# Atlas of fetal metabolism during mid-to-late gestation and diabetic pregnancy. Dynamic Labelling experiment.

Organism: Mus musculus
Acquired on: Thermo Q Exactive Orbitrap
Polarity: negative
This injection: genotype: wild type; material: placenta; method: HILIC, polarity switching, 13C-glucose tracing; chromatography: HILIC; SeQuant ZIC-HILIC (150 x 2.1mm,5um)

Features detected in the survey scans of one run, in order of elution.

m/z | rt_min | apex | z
335.1451 | 5.94 | 1.3e4 | -
663.3797 | 5.99 | 1.4e5 | -
824.4842 | 5.99 | 8.4e4 | -
215.1025 | 5.99 | 8.1e4 | -
337.0937 | 5.99 | 5.7e4 | -
985.5865 | 5.99 | 3.9e4 | -
101.0189 | 5.99 | 3.7e4 | -
822.5030 | 5.99 | 3.3e4 | -
378.1028 | 5.99 | 3.0e4 | -
256.0850 | 5.99 | 2.5e4 | -
78.9655 | 5.99 | 2.0e4 | -
242.1136 | 5.99 | 1.8e4 | -
239.0586 | 5.99 | 1.4e4 | -
282.0326 | 6.04 | 1.4e5 | -
132.0287 | 6.04 | 1.1e5 | -
141.0154 | 6.04 | 1.0e5 | -
181.0469 | 6.04 | 8.0e4 | -
209.0655 | 6.04 | 6.0e4 | -
217.1182 | 6.04 | 5.8e4 | -
144.0651 | 6.04 | 5.6e4 | -
585.3411 | 6.04 | 4.3e4 | -
312.1113 | 6.04 | 4.2e4 | -
361.0575 | 6.04 | 3.6e4 | -
185.0053 | 6.04 | 3.4e4 | -
265.0184 | 6.04 | 2.6e4 | -
122.0710 | 6.04 | 2.2e4 | -
150.0658 | 6.04 | 2.1e4 | -
137.0568 | 6.04 | 2.0e4 | -
169.0856 | 6.04 | 1.8e4 | -
186.0763 | 6.04 | 1.8e4 | -
225.0368 | 6.09 | 1.7e5 | -
141.0655 | 6.09 | 1.5e5 | -
145.0604 | 6.09 | 1.4e5 | -
705.4112 | 6.09 | 1.1e5 | 1
327.1584 | 6.09 | 1.0e5 | -
277.0853 | 6.09 | 7.2e4 | -
243.0612 | 6.09 | 7.1e4 | -
397.1143 | 6.09 | 7.0e4 | -
175.0233 | 6.09 | 6.5e4 | -
241.0932 | 6.09 | 5.9e4 | -
417.1868 | 6.09 | 5.6e4 | -
201.0869 | 6.09 | 4.7e4 | -
473.2377 | 6.09 | 4.0e4 | -
102.0627 | 6.09 | 3.5e4 | -
528.3117 | 6.09 | 3.2e4 | -
258.1338 | 6.09 | 3.2e4 | -
183.0261 | 6.09 | 2.8e4 | -
204.0548 | 6.09 | 2.0e4 | -
135.0434 | 6.15 | 1.7e5 | -
542.3273 | 6.15 | 1.7e5 | 1
423.2332 | 6.15 | 1.5e5 | 1
277.0728 | 6.15 | 1.4e5 | -
154.0607 | 6.15 | 1.3e5 | -
401.0739 | 6.15 | 9.6e4 | -
662.3694 | 6.15 | 9.2e4 | -
359.1185 | 6.15 | 8.7e4 | -
190.0707 | 6.15 | 7.9e4 | -
290.0871 | 6.15 | 7.1e4 | -
340.1599 | 6.15 | 6.8e4 | -
91.7764 | 6.15 | 6.7e4 | -
160.0601 | 6.15 | 6.6e4 | -
205.0512 | 6.15 | 6.4e4 | -
403.5538 | 6.15 | 5.9e4 | -
582.3588 | 6.15 | 5.9e4 | -
703.4329 | 6.15 | 5.7e4 | -
745.4424 | 6.15 | 5.3e4 | 1
866.5160 | 6.15 | 4.6e4 | -
144.0287 | 6.15 | 4.6e4 | -
276.0763 | 6.15 | 3.9e4 | -
244.1180 | 6.15 | 3.8e4 | -
823.4741 | 6.15 | 3.8e4 | -
97.0256 | 6.15 | 3.7e4 | -
743.4634 | 6.15 | 3.6e4 | -
159.0396 | 6.15 | 3.5e4 | -
153.0154 | 6.15 | 3.4e4 | -
864.5366 | 6.15 | 3.2e4 | -
193.0340 | 6.15 | 3.1e4 | -
195.0262 | 6.15 | 3.0e4 | -
821.4950 | 6.15 | 2.8e4 | -
148.9897 | 6.15 | 2.7e4 | -
906.5471 | 6.15 | 2.6e4 | -
205.0706 | 6.15 | 2.5e4 | -
341.1457 | 6.15 | 2.2e4 | -
125.8988 | 6.15 | 2.0e4 | -
162.0395 | 6.15 | 1.8e4 | -
183.1013 | 6.15 | 1.7e4 | -
220.1178 | 6.19 | 2.2e5 | -
584.3379 | 6.19 | 1.9e5 | -
232.1179 | 6.19 | 1.6e5 | -
203.1025 | 6.19 | 1.4e5 | -
348.0858 | 6.19 | 1.4e5 | -
125.0229 | 6.19 | 1.3e5 | -
204.0865 | 6.19 | 1.3e5 | -
95.0124 | 6.19 | 1.2e5 | -
187.0405 | 6.19 | 1.1e5 | -
342.1182 | 6.19 | 1.0e5 | -
202.0821 | 6.19 | 7.6e4 | -
166.0330 | 6.19 | 7.2e4 | -
260.1495 | 6.19 | 7.2e4 | -
131.0811 | 6.19 | 6.5e4 | -
250.1287 | 6.19 | 5.5e4 | -
253.0920 | 6.19 | 5.5e4 | -
421.2543 | 6.19 | 5.2e4 | -
367.0731 | 6.19 | 4.9e4 | -
178.1071 | 6.19 | 3.6e4 | -
159.0284 | 6.19 | 3.4e4 | -
304.0330 | 6.19 | 3.1e4 | -
252.0651 | 6.19 | 2.7e4 | -
540.3482 | 6.19 | 2.3e4 | -
270.9450 | 6.19 | 2.2e4 | -
141.0179 | 6.19 | 2.0e4 | -
155.1063 | 6.19 | 1.8e4 | -
128.0702 | 6.24 | 1.7e5 | -
131.0335 | 6.24 | 1.5e5 | -
206.1022 | 6.24 | 1.4e5 | -
383.2018 | 6.24 | 5.6e4 | -
175.0601 | 6.24 | 3.3e4 | -
381.2227 | 6.24 | 3.2e4 | -
211.0382 | 6.24 | 3.1e4 | -
102.0307 | 6.24 | 2.4e4 | -
96.9834 | 6.24 | 2.2e4 | -
679.3869 | 6.29 | 1.4e5 | -
245.1132 | 6.29 | 1.1e5 | -
516.3035 | 6.29 | 8.3e4 | -
520.2793 | 6.29 | 8.0e4 | -
201.1233 | 6.29 | 2.4e4 | -
357.1784 | 6.34 | 1.4e5 | -
303.0573 | 6.34 | 1.2e5 | -
357.0481 | 6.34 | 1.1e5 | -
167.0263 | 6.34 | 1.0e5 | -
197.0209 | 6.34 | 4.9e4 | -
352.0921 | 6.34 | 4.7e4 | -
117.0543 | 6.34 | 1.8e4 | -
194.0941 | 6.38 | 2.2e5 | -
168.0169 | 6.38 | 2.0e5 | -
353.0883 | 6.38 | 1.6e5 | -
135.0230 | 6.38 | 1.5e5 | -
132.8664 | 6.38 | 1.4e5 | -
124.0137 | 6.38 | 1.4e5 | -
135.0327 | 6.38 | 1.3e5 | -
272.0535 | 6.38 | 1.1e5 | -
327.0558 | 6.38 | 8.4e4 | -
293.0678 | 6.38 | 7.7e4 | -
134.8635 | 6.38 | 7.5e4 | -
383.1130 | 6.38 | 5.3e4 | -
298.0228 | 6.38 | 4.6e4 | -
154.0165 | 6.38 | 3.9e4 | -
136.8616 | 6.38 | 3.8e4 | -
105.0444 | 6.38 | 3.4e4 | -
394.0785 | 6.38 | 3.3e4 | -
274.0504 | 6.38 | 3.1e4 | -
148.0502 | 6.38 | 2.9e4 | -
292.0664 | 6.44 | 1.6e5 | -
160.8406 | 6.44 | 1.5e5 | -
162.8376 | 6.44 | 1.4e5 | -
142.0495 | 6.44 | 1.2e5 | -
238.0063 | 6.44 | 1.2e5 | -
378.0716 | 6.44 | 1.1e5 | -
114.0182 | 6.44 | 1.1e5 | -
359.0468 | 6.44 | 8.7e4 | -
136.8902 | 6.44 | 8.3e4 | -
161.0553 | 6.44 | 8.2e4 | -
88.0026 | 6.44 | 7.2e4 | -
324.0973 | 6.44 | 6.6e4 | -
307.0663 | 6.44 | 6.2e4 | -
124.9866 | 6.44 | 5.9e4 | -
187.0963 | 6.44 | 5.7e4 | -
145.0491 | 6.44 | 5.5e4 | -
289.0688 | 6.44 | 4.9e4 | -
152.9943 | 6.44 | 4.2e4 | -
332.1245 | 6.44 | 4.1e4 | -
244.1656 | 6.44 | 3.2e4 | -
470.2242 | 6.44 | 1.8e4 | -
141.0543 | 6.44 | 1.8e4 | -
112.9866 | 6.50 | 2.3e5 | -
190.0345 | 6.50 | 2.0e5 | -
102.0182 | 6.50 | 2.0e5 | -
285.0446 | 6.50 | 1.6e5 | -
228.0079 | 6.50 | 1.6e5 | -
232.9236 | 6.50 | 1.6e5 | -
210.9305 | 6.50 | 1.6e5 | -
198.9530 | 6.50 | 1.4e5 | -
379.0814 | 6.50 | 1.3e5 | -
193.0121 | 6.50 | 1.3e5 | -
294.9925 | 6.50 | 1.3e5 | -
257.9240 | 6.50 | 1.0e5 | -
209.0654 | 6.50 | 1.0e5 | -
418.1107 | 6.50 | 9.5e4 | -
316.9799 | 6.50 | 9.1e4 | -
277.0500 | 6.50 | 6.7e4 | -
144.0050 | 6.50 | 6.5e4 | -
232.0928 | 6.50 | 5.8e4 | -
192.9873 | 6.50 | 4.4e4 | -
268.1045 | 6.50 | 4.1e4 | -
305.0440 | 6.50 | 3.5e4 | -
293.9963 | 6.50 | 3.3e4 | -
257.0536 | 6.50 | 3.0e4 | -
137.0229 | 6.50 | 2.6e4 | -
297.2425 | 6.50 | 2.3e4 | -
275.0530 | 6.55 | 1.8e5 | -
